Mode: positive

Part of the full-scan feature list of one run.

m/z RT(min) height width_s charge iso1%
255.000 0.08 4.6e3 3 - -
230.893 0.08 3.9e3 2 - -
195.960 0.08 4.4e3 14 - -
357.084 0.09 3.9e3 13 - -
255.003 0.09 4.2e3 3 - -
220.172 0.11 3.6e3 3 - -
275.987 0.11 3.5e3 4 - -
255.000 0.14 5.1e3 5 - -
325.923 0.16 3.0e3 10 - -
263.932 0.16 3.2e3 3 - -
241.999 0.19 3.0e3 9 - -
255.003 0.21 4.4e3 2 - -
126.989 0.21 3.2e3 14 - -
199.190 0.21 3.1e3 16 - -
216.086 0.21 2.9e3 7 - -
239.966 0.22 4.3e3 3 1 27
316.057 0.23 4.4e3 7 - -
258.979 0.24 2.8e3 2 - -
271.916 0.26 5.1e3 12 - -
301.117 0.26 1.8e4 2 1 10
322.142 0.26 1.4e4 2 - -
261.140 0.26 1.2e4 2 - -
299.115 0.26 9.0e3 2 - -
324.138 0.26 4.9e3 2 - -
255.003 0.26 4.3e3 2 - -
156.990 0.26 3.3e3 2 - -
100.956 0.26 2.7e3 2 - -
257.128 0.27 8.7e3 3 - -
293.122 0.27 5.5e3 3 - -
271.920 0.27 4.2e3 2 - -
230.889 0.27 4.1e3 5 - -
98.960 0.27 3.7e3 3 - -
215.224 0.30 1.5e4 2 1 13
204.046 0.30 1.2e4 2 - -
275.990 0.30 8.6e3 1 - -
145.008 0.30 7.4e3 2 - -
216.953 0.30 6.7e3 2 - -
186.037 0.30 6.2e3 2 - -
126.997 0.30 4.4e3 2 - -
318.029 0.30 4.3e3 1 - -
177.571 0.30 3.6e3 2 - -
151.036 0.31 1.9e4 2 1 16
262.010 0.31 1.9e4 1 - -
82.014 0.31 1.7e4 2 1 14
239.969 0.31 1.7e4 2 - -
95.060 0.31 1.6e4 2 - -
198.941 0.31 1.4e4 2 1 20
245.237 0.31 1.3e4 3 1 15
124.041 0.31 1.0e4 2 - -
125.038 0.31 1.0e4 2 - -
100.548 0.31 8.5e3 2 - -
178.122 0.31 8.1e3 1 - -
341.104 0.31 6.9e3 2 - -
244.168 0.31 5.6e3 1 - -
323.095 0.31 5.3e3 2 - -
372.263 0.31 5.2e3 2 - -
186.636 0.31 4.9e3 2 - -
171.045 0.31 4.5e3 2 - -
168.566 0.31 4.1e3 2 - -
164.067 0.31 4.1e3 2 - -
159.561 0.31 3.1e3 2 - -
73.531 0.31 3.0e3 2 - -
84.081 0.32 2.1e4 1 - -
218.151 0.32 6.3e3 4 - -
262.143 0.32 3.1e3 2 - -
459.105 0.32 1.9e4 1 - -
436.948 0.32 1.5e4 1 - -
521.074 0.32 1.5e4 1 - -
572.923 0.32 9.2e3 1 - -
321.037 0.32 8.6e3 1 - -
327.056 0.32 4.5e3 1 - -
376.975 0.33 1.4e4 1 - -
189.162 0.33 1.3e4 1 - -
442.967 0.33 1.2e4 2 - -
322.869 0.33 1.1e4 1 - -
475.078 0.33 1.0e4 1 - -
494.981 0.33 1.0e4 1 - -
562.968 0.33 9.9e3 1 - -
472.823 0.33 9.7e3 1 - -
361.002 0.33 9.4e3 1 - -
188.177 0.33 9.4e3 2 - -
456.847 0.33 8.1e3 1 1 19
662.906 0.33 7.6e3 1 - -
391.117 0.33 6.2e3 1 - -
338.848 0.33 6.0e3 2 - -
540.812 0.33 5.8e3 1 - -
200.042 0.33 5.1e3 2 - -
646.932 0.33 4.9e3 1 - -
388.858 0.33 4.5e3 1 - -
171.149 0.33 3.6e3 2 - -
530.855 0.33 3.1e3 2 - -
252.884 0.33 3.1e3 1 - -
342.864 0.33 1.9e4 1 - -
124.922 0.33 1.5e4 1 - -
387.008 0.33 1.4e4 2 - -
528.762 0.33 1.3e4 1 - -
319.021 0.33 6.7e3 1 - -
197.102 0.33 5.7e3 2 - -
371.032 0.33 4.1e3 2 - -
308.988 0.33 3.1e3 2 - -
151.952 0.34 2.0e4 1 - -
257.893 0.34 1.3e4 1 - -
179.091 0.34 3.3e3 2 - -
291.978 0.34 1.4e4 1 - -
217.940 0.34 1.0e4 2 - -
214.851 0.34 8.4e3 1 - -
180.904 0.34 6.0e3 1 - -
156.886 0.34 4.4e3 2 - -
359.852 0.34 3.8e3 1 - -
162.956 0.35 2.0e4 2 - -
224.029 0.35 1.9e4 2 - -
380.914 0.35 1.1e4 1 - -
321.894 0.35 8.9e3 3 - -
305.920 0.35 5.3e3 3 - -
631.876 0.35 4.8e3 2 - -
479.961 0.35 1.5e4 1 - -
169.986 0.35 1.2e4 2 - -
189.136 0.35 1.1e4 1 - -
513.904 0.35 9.3e3 1 - -
353.056 0.35 9.0e3 2 - -
674.885 0.35 8.9e3 1 - -
497.933 0.35 8.2e3 1 - -
301.186 0.35 7.1e3 2 - -
468.897 0.35 6.7e3 2 - -
336.951 0.35 6.5e3 3 - -
516.026 0.35 6.2e3 1 - -
157.108 0.35 5.9e3 2 - -
334.956 0.35 5.3e3 1 - -
660.908 0.35 4.9e3 1 - -
238.046 0.35 4.7e3 2 - -
630.948 0.35 3.3e3 2 - -
499.928 0.35 2.9e3 2 - -
376.197 0.35 2.9e3 1 - -
124.999 0.36 1.9e4 2 - -
539.030 0.36 1.8e4 1 - -
435.992 0.36 1.7e4 2 1 7
137.071 0.36 1.6e4 2 - -
414.006 0.36 1.6e4 2 - -
811.048 0.36 1.3e4 1 - -
254.021 0.36 1.2e4 3 - -
457.975 0.36 8.3e3 2 - -
658.908 0.36 8.3e3 2 - -
532.003 0.36 7.8e3 1 - -
320.978 0.36 6.7e3 3 - -
331.200 0.36 6.4e3 2 - -
398.034 0.36 6.2e3 3 - -
467.969 0.36 6.1e3 2 - -
420.020 0.36 6.0e3 2 - -
331.073 0.36 5.6e3 2 - -
431.241 0.36 5.6e3 3 - -
483.950 0.36 5.5e3 2 - -
441.181 0.36 4.6e3 1 - -
472.059 0.36 3.9e3 2 - -
86.097 0.36 3.7e3 2 - -
620.946 0.36 3.7e3 1 - -
442.008 0.36 3.4e3 2 - -
333.182 0.36 2.9e3 2 - -
555.030 0.36 2.8e3 2 - -
377.982 0.36 2.8e3 2 - -
494.038 0.36 2.7e3 1 - -
84.045 0.36 2.0e4 2 - -
511.102 0.36 1.3e4 2 1 15
159.077 0.36 1.3e4 2 - -
473.946 0.36 1.0e4 2 - -
430.009 0.36 1.0e4 2 - -
288.986 0.36 5.8e3 2 - -
445.996 0.36 5.6e3 2 - -
523.051 0.36 5.6e3 2 - -
489.917 0.36 4.5e3 2 - -
347.039 0.36 3.4e3 2 - -
453.962 0.36 3.1e3 1 - -
402.967 0.36 2.9e3 5 - -
908.272 0.36 2.7e3 2 1 29
510.010 0.36 2.7e3 2 - -
283.020 0.37 1.9e4 3 - -
340.023 0.37 1.5e4 2 - -
365.107 0.37 1.3e4 3 - -
344.089 0.37 1.1e4 3 - -
219.050 0.37 6.2e3 2 - -
386.965 0.37 6.1e3 2 - -
334.040 0.37 4.8e3 2 - -
746.219 0.37 4.7e3 2 - -
293.022 0.37 3.1e3 3 - -
371.994 0.37 2.7e3 2 - -
462.198 0.37 2.6e3 2 - -
204.153 0.37 2.1e4 1 - -
129.066 0.37 1.7e4 2 - -
114.066 0.37 8.3e3 2 - -
409.003 0.37 4.4e3 2 - -
300.063 0.37 4.1e3 3 - -
471.332 0.37 3.6e3 2 - -
112.999 0.37 3.0e3 2 - -
488.263 0.38 1.1e4 2 1 30
449.082 0.38 8.7e3 2 - -
274.093 0.38 5.8e3 2 - -
467.056 0.38 5.7e3 2 - -
298.055 0.38 5.5e3 2 - -
584.166 0.38 5.5e3 2 - -
138.055 0.38 5.2e3 2 - -
359.930 0.38 4.8e3 2 - -
